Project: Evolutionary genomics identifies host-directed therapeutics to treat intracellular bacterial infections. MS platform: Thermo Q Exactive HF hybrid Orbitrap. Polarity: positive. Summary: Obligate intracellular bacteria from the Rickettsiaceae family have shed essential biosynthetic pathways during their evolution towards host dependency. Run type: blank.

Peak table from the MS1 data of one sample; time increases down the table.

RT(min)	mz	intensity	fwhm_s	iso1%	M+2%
4.81	459.3541	4.2e5	5	33	-
4.81	711.3450	3.2e5	3	34	-
4.81	854.5127	2.6e5	5	40	-
4.81	787.6175	2.4e5	4	61	-
4.81	614.4090	2.4e5	70	-	-
4.81	716.3005	1.5e5	3	-	-
4.81	562.4024	1.3e5	5	34	-
4.81	488.4063	1.3e5	4	-	-
4.81	773.6014	1.1e5	3	-	-
4.81	538.5196	8.3e4	9	-	-
4.81	815.6493	8.2e4	3	-	-
4.81	346.3327	7.9e4	4	-	-
4.81	419.2833	7.4e4	10	-	-
4.81	527.5149	1.7e5	3	37	-
4.81	1552.0655	1.4e5	3	-	-
4.81	802.4981	1.3e5	4	46	-
4.81	752.3713	1.1e5	4	-	-
4.81	301.7897	1.1e5	5	-	-
4.81	334.1987	1.0e5	5	-	-
4.81	718.5379	1.0e5	11	53	-
4.81	315.2311	8.6e4	6	-	-
4.81	784.5642	8.4e4	2	-	-
4.81	848.4939	8.1e4	5	-	-
4.81	472.4114	8.0e4	10	-	-
4.82	440.4099	2.5e5	4	27	-
4.82	541.5304	1.4e5	3	52	-
4.84	412.4150	1.9e5	4	25	-
4.86	725.5569	3.1e5	4	50	12
4.86	496.4728	9.9e4	4	38	-
4.87	753.3922	7.6e4	4	-	-
4.87	239.2249	1.6e5	27	-	-
4.91	750.5586	8.1e4	22	-	-
4.91	879.4962	9.9e4	2	-	-
4.91	298.2740	9.0e4	24	-	-
4.92	460.3577	1.4e5	7	-	-
4.92	809.4156	1.3e5	2	-	-
4.93	341.2435	4.1e5	6	-	-
4.93	728.5199	3.0e5	3	-	-
4.93	803.1173	2.8e5	3	-	-
4.93	562.4015	2.1e5	2	-	-
4.93	1499.2679	2.0e5	2	-	-
4.93	584.5250	1.7e5	8	-	-
4.93	1267.8312	1.4e5	3	-	-
4.93	930.5847	1.3e5	6	50	-
4.93	1129.4485	3.6e5	2	148	-
4.93	896.6037	2.8e5	4	-	-
4.93	1226.8072	2.3e5	4	71	-
4.93	757.5565	2.2e5	3	-	-
4.93	789.6085	1.8e5	2	-	-
4.93	339.2892	1.8e5	4	-	-
4.93	903.5646	1.8e5	5	-	-
4.93	630.6181	1.6e5	5	-	-
4.93	290.2688	1.4e5	7	-	-
4.93	605.5499	1.0e5	5	-	-
4.93	352.2463	9.4e4	7	-	-
4.94	818.5867	4.4e5	4	61	45
4.94	782.5693	4.4e5	4	56	-
4.94	739.0070	4.2e5	3	-	-
4.94	755.5564	3.3e5	3	-	-
4.94	334.1988	3.0e5	4	-	-
4.94	739.7865	2.8e5	3	-	-
4.94	230.1752	2.2e5	92	-	-
4.94	393.4218	1.9e5	4	-	-
4.94	720.6365	1.7e5	3	-	-
4.94	913.5927	1.6e5	5	-	-
4.94	312.2169	1.6e5	5	-	-
4.94	549.4885	1.5e5	3	-	-
4.94	362.1938	1.5e5	4	-	-
4.94	642.6302	1.3e5	5	-	-
4.94	446.3588	1.1e5	4	-	-
4.95	692.5226	4.4e5	3	40	-
4.95	224.1759	3.8e5	102	-	-
4.95	790.5587	3.5e5	3	-	-
4.95	494.5660	3.4e5	5	-	-
4.95	418.2800	2.9e5	45	-	-
4.95	419.3155	2.7e5	5	-	-
4.95	758.5689	2.5e5	4	-	-
4.95	736.6344	2.3e5	4	-	-
4.95	562.4834	2.1e5	4	-	-
4.95	690.5062	1.9e5	4	-	-
4.95	790.6076	1.9e5	3	-	-
4.95	577.5190	1.9e5	5	-	-
4.95	744.5526	1.8e5	4	-	-
4.95	603.5093	1.7e5	4	-	-
4.95	226.2166	1.7e5	7	-	-
4.95	615.4099	1.5e5	3	-	-
4.95	522.5235	1.5e5	10	-	-
4.95	713.3603	1.4e5	2	-	-
4.95	488.4065	1.4e5	7	-	-
4.95	325.2485	1.4e5	6	-	-
4.95	608.6091	1.3e5	4	-	-
4.95	363.1780	1.1e5	4	-	-
4.95	329.1569	1.1e5	5	-	-
4.96	762.5281	3.8e5	4	47	-
4.96	423.2828	2.4e5	5	-	-
4.96	718.5379	2.1e5	4	66	-
4.96	718.3154	2.1e5	3	-	-
4.96	664.4909	2.0e5	4	-	-
4.96	832.5891	1.7e5	4	-	-
4.96	473.2648	1.6e5	8	-	-
4.96	662.5003	1.6e5	2	-	-
4.96	506.4210	1.6e5	5	-	-
4.96	716.5567	1.6e5	4	-	-
4.96	271.1456	1.5e5	6	-	-
4.96	575.5035	1.3e5	4	-	-
4.96	302.3054	1.3e5	5	-	-
4.96	223.1690	1.1e5	2	-	-
4.96	507.4891	2.3e5	4	-	-
4.96	369.3516	2.1e5	3	-	-
4.97	459.3542	4.3e5	7	-	-
4.97	904.5908	2.3e5	4	-	-
4.97	729.3554	1.3e5	1	-	-
4.97	410.3478	1.2e5	4	-	-
4.98	562.4025	1.3e5	3	-	-
4.98	464.3740	1.3e5	2	-	-
4.98	380.3371	1.2e5	18	-	-
4.98	445.3384	9.2e4	1	-	-
4.98	627.5354	7.8e4	3	-	-
4.98	1251.8398	1.3e5	2	100	-
4.98	594.5947	1.2e5	2	-	-
4.99	780.4024	1.8e5	7	-	-
4.99	1231.7429	1.3e5	3	64	-
5.00	744.3322	8.7e4	3	51	-
5.00	354.1605	7.1e4	4	-	-
5.01	1215.7678	2.2e5	4	92	37
5.01	343.2623	8.1e4	5	-	-
5.02	739.5980	4.3e5	4	40	14
5.02	393.2975	8.1e4	5	-	-
5.05	837.4494	7.5e4	4	65	-
5.05	788.3577	7.2e4	4	-	-
5.06	711.3453	3.6e5	3	42	12
5.06	716.3006	2.2e5	4	38	-
5.06	752.3714	8.9e4	3	-	-
5.06	782.5699	3.1e5	4	59	-
5.06	783.4020	1.7e5	3	32	-
5.06	761.5813	8.2e4	13	-	-
5.06	746.3471	7.3e4	3	-	-
5.07	377.2294	1.2e5	4	-	-
5.07	741.3918	1.2e5	4	49	-
5.07	356.3270	8.2e4	7	-	-
5.07	298.2741	8.2e4	17	-	-
5.08	705.5910	1.9e5	4	46	-
5.08	695.4990	1.2e5	4	-	-
5.08	1269.5264	1.0e5	4	-	-
5.08	828.5545	7.3e4	3	71	-
5.08	865.5290	7.0e4	10	-	-
5.09	459.3542	3.1e5	4	27	-
5.09	708.5119	2.5e5	4	50	19
5.09	780.5507	2.0e5	3	49	-
5.09	235.2380	1.4e5	17	-	-
5.09	249.2536	1.4e5	15	-	-
5.09	646.2585	1.3e5	4	-	-
5.09	497.4243	8.8e4	17	-	-
5.09	556.5298	2.4e5	10	-	-
5.09	624.4176	1.2e5	2	38	-
5.09	764.5744	1.2e5	17	-	-
5.09	628.4994	1.0e5	18	-	-
5.09	788.5436	8.1e4	11	-	-
5.10	694.4962	2.3e5	4	-	-
5.10	636.5558	2.0e5	14	-	-
5.10	839.5132	1.4e5	4	54	-
5.10	607.3916	1.1e5	3	46	-
5.10	566.4786	9.5e4	4	-	-
5.10	263.2693	7.2e4	12	-	-
5.10	534.5019	2.7e5	21	-	-
5.10	739.3761	2.6e5	4	44	-
5.10	780.4032	1.6e5	3	-	-
5.10	744.3316	1.3e5	4	37	-
5.10	447.3962	1.2e5	13	31	-
5.10	650.5721	8.9e4	7	60	-
5.11	808.5857	1.3e5	6	-	-
5.11	563.4670	1.1e5	7	37	-
5.11	585.5282	7.4e4	12	-	-
5.12	498.4881	8.6e4	3	-	-
5.12	637.5595	8.5e4	16	-	-
5.13	510.4884	3.1e5	4	37	-
5.13	329.2467	1.3e5	9	-	-
5.13	557.5336	9.4e4	9	-	-
5.13	356.2906	7.4e4	8	-	-
5.13	623.3862	3.0e5	4	42	-
5.13	724.5085	1.2e5	4	62	-
5.13	696.4752	1.2e5	4	-	-
5.13	513.4195	8.8e4	17	-	-
5.13	660.5566	7.1e4	16	-	-
5.14	413.2666	2.3e5	10	-	-
5.14	301.7916	1.5e5	3	-	-
5.14	656.4245	1.4e5	6	-	-
5.14	679.4486	9.5e4	4	39	-
5.14	697.4785	9.3e4	6	-	-
5.15	698.4711	2.1e5	7	-	-
5.15	737.5023	1.5e5	3	50	-
5.15	760.2001	1.0e5	5	-	-
5.15	520.3329	9.5e4	11	-	-
5.15	701.4304	9.0e4	3	50	-
5.15	669.4197	8.6e4	6	-	-
5.15	852.5053	1.8e5	6	47	-
5.15	536.1657	1.6e5	5	-	-
5.15	296.2196	1.4e5	10	-	-
5.15	273.1672	1.0e5	10	-	-
5.16	647.3639	4.6e5	7	39	11
